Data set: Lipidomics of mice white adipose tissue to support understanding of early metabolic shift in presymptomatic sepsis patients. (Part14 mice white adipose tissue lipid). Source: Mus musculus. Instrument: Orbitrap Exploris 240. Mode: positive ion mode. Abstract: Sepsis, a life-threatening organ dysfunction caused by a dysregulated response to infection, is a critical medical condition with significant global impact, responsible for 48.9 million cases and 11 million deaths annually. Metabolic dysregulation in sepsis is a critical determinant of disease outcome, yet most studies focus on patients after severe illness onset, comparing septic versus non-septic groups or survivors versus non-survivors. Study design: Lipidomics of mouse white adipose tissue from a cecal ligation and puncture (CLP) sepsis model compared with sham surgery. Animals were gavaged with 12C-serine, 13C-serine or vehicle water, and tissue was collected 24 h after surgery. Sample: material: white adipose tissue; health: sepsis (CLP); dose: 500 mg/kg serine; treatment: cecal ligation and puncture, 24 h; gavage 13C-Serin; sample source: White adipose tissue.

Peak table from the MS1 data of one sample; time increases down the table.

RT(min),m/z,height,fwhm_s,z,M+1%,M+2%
16.12,909.668,3.3e5,3,-,-,-
16.13,900.279,1.2e6,3,1,82,-
16.13,1250.337,5.1e5,3,2,115,-
16.15,1063.302,3.3e6,3,2,190,-
16.15,482.405,5.4e5,36,-,-,-
16.15,700.596,4.0e5,5,-,-,-
16.16,945.716,8.1e5,9,-,-,-
16.16,297.083,6.7e5,7,-,-,-
16.16,962.703,6.2e5,7,-,-,-
16.16,702.213,6.0e5,13,-,-,-
16.16,218.446,5.4e5,5,-,-,-
16.17,203.086,3.0e6,5,-,-,-
16.17,873.862,1.5e6,5,-,-,-
16.17,227.450,9.6e5,5,-,-,-
16.17,965.716,9.6e5,4,-,-,-
16.17,575.504,7.9e5,4,-,-,-
16.17,963.704,6.5e5,6,-,-,-
16.17,512.415,4.8e5,8,-,-,-
16.18,968.865,3.4e6,5,1,73,24
16.18,913.796,1.7e6,5,-,-,-
16.18,224.700,1.1e6,4,-,-,-
16.18,601.519,8.9e5,4,-,-,-
16.18,776.234,8.2e5,3,-,-,-
16.18,218.195,7.4e5,5,-,-,-
16.18,224.950,6.7e5,4,-,-,-
16.19,982.882,3.2e6,4,1,86,23
16.19,912.800,1.1e6,4,-,-,-
16.19,971.730,1.0e6,5,1,76,-
16.19,961.701,6.9e5,5,-,-,-
16.20,948.800,2.2e6,4,1,63,-
16.20,939.811,1.6e6,5,-,-,-
16.20,300.145,7.9e5,23,-,-,-
16.20,238.099,6.5e5,5,-,-,-
16.20,738.550,5.8e5,63,-,-,-
16.22,922.786,3.4e6,4,-,-,-
16.23,952.833,1.4e6,4,1,65,-
16.23,1481.451,4.2e5,3,1,142,-
16.23,979.853,4.0e5,3,-,-,-
16.24,980.863,3.0e6,5,1,64,-
16.24,966.848,1.5e6,5,1,76,-
